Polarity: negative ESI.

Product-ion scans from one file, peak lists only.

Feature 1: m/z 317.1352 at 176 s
High (> 33 %): [230.1397,169.1235]

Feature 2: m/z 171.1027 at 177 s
High (> 33 %): [171.1028]
Mid (8–33 %): [130.0875]

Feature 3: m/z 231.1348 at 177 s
High (> 33 %): [171.1025]

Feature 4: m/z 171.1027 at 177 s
High (> 33 %): [171.1029]

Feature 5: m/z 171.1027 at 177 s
High (> 33 %): [171.1028]
Mid (8–33 %): [130.0874]

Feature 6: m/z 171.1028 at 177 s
High (> 33 %): [171.1029,130.0874]

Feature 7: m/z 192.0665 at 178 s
High (> 33 %): [192.0664,147.0448]

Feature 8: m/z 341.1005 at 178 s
High (> 33 %): [341.1004]

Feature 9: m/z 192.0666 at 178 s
High (> 33 %): [192.0669,147.0453]

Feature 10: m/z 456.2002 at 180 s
High (> 33 %): [456.2002]

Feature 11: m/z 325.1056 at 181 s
High (> 33 %): [325.1056]

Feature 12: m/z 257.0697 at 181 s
High (> 33 %): [257.0697]

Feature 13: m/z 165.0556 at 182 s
High (> 33 %): [165.0556]

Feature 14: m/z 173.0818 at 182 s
High (> 33 %): [173.0827,111.0817]

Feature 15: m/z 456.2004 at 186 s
High (> 33 %): [456.2004]
Mid (8–33 %): [236.0929]

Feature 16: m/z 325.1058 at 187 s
High (> 33 %): [325.1057]

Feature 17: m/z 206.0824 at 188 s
High (> 33 %): [206.0824]

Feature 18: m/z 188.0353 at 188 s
High (> 33 %): [188.0351,144.0453]

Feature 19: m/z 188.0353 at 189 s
High (> 33 %): [188.0355,144.0456]

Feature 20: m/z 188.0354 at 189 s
High (> 33 %): [188.0355]

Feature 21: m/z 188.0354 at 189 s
High (> 33 %): [144.0456]
Mid (8–33 %): [188.0356]

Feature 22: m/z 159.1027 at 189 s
High (> 33 %): [159.1028]
Mid (8–33 %): [113.0972]

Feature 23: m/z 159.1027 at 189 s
High (> 33 %): [159.1026]
Mid (8–33 %): [113.0973]

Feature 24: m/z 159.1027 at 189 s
High (> 33 %): [159.1024,116.0504]

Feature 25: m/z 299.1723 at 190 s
High (> 33 %): [299.1722]

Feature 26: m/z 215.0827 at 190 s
High (> 33 %): [215.0827]

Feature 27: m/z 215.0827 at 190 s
High (> 33 %): [215.0827,116.0507]
Mid (8–33 %): [173.0720]

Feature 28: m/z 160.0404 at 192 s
High (> 33 %): [116.0506]
Mid (8–33 %): [160.0405]

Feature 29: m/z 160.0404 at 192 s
High (> 33 %): [116.0506]
Mid (8–33 %): [160.0405]

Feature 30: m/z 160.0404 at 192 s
High (> 33 %): [116.0506]
Mid (8–33 %): [160.0404]

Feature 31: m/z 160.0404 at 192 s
High (> 33 %): [116.0507]
Mid (8–33 %): [160.0405]

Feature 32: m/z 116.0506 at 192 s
High (> 33 %): [116.0506]
Mid (8–33 %): [115.9207]

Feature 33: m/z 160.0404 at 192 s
High (> 33 %): [116.0506]
Mid (8–33 %): [160.0405]

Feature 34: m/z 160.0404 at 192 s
High (> 33 %): [116.0508]
Mid (8–33 %): [160.0407]

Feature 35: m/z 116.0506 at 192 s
High (> 33 %): [116.0507]
Mid (8–33 %): [115.9207]

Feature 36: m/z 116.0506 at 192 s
High (> 33 %): [116.0506]

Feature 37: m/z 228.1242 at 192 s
High (> 33 %): [228.1252,130.0871]

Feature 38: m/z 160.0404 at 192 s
High (> 33 %): [116.0507]
Low (≤ 8 %): [160.0405]

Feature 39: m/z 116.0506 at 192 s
High (> 33 %): [116.0506]
Mid (8–33 %): [99.9259]

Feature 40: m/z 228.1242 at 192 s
High (> 33 %): [228.1242]

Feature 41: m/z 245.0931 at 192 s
High (> 33 %): [245.0933,74.0247]

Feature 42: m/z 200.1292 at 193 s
High (> 33 %): [156.1031]
Mid (8–33 %): [128.0718]

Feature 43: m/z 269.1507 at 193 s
High (> 33 %): [269.1508]

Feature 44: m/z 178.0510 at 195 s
High (> 33 %): [178.0510]

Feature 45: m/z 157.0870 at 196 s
High (> 33 %): [157.0870]

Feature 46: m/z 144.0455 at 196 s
High (> 33 %): [144.0455]

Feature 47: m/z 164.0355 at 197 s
High (> 33 %): [164.0355,160.0405]

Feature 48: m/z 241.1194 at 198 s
High (> 33 %): [241.1195]

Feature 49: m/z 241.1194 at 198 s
High (> 33 %): [241.1203,155.0827]

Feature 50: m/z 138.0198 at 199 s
High (> 33 %): [138.0198]
Mid (8–33 %): [108.0219]

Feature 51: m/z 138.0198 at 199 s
High (> 33 %): [138.0198]
Mid (8–33 %): [108.0218]

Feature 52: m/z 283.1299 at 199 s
High (> 33 %): [283.1302]

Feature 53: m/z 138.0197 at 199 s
High (> 33 %): [138.0197]
Low (≤ 8 %): [137.0245]

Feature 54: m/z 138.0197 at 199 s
High (> 33 %): [138.0198]
Mid (8–33 %): [108.0218]

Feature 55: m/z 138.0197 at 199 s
High (> 33 %): [138.0195,108.0216]

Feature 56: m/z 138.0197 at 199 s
High (> 33 %): [138.0198,108.0219]

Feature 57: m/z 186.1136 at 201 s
High (> 33 %): [186.1136]

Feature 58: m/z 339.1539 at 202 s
High (> 33 %): [271.1666]

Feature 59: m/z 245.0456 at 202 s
High (> 33 %): [245.0456]
Mid (8–33 %): [173.0607]

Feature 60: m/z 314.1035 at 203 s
High (> 33 %): [314.1036]

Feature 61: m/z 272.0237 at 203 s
High (> 33 %): [272.0236]

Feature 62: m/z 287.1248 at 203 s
High (> 33 %): [259.1091,158.0460]

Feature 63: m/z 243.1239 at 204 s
High (> 33 %): [243.1239]
Mid (8–33 %): [241.1196]

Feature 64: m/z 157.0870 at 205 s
High (> 33 %): [157.0871]

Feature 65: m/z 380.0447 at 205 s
High (> 33 %): [380.0448,300.0879]

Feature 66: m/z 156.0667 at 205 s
High (> 33 %): [156.0667]

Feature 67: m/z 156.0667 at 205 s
High (> 33 %): [156.1031,156.0668]

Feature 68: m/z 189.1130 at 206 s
High (> 33 %): [189.1130,156.0667]

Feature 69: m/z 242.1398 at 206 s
High (> 33 %): [242.1398,228.1240]

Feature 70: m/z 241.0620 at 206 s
High (> 33 %): [241.0620]
Mid (8–33 %): [213.0673]

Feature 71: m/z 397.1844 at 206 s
High (> 33 %): [397.1845]

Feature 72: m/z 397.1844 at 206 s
High (> 33 %): [209.0799]

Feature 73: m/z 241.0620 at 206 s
High (> 33 %): [241.0617]
Mid (8–33 %): [213.0669]

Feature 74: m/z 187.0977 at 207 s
High (> 33 %): [187.0977]
Low (≤ 8 %): [125.0973]
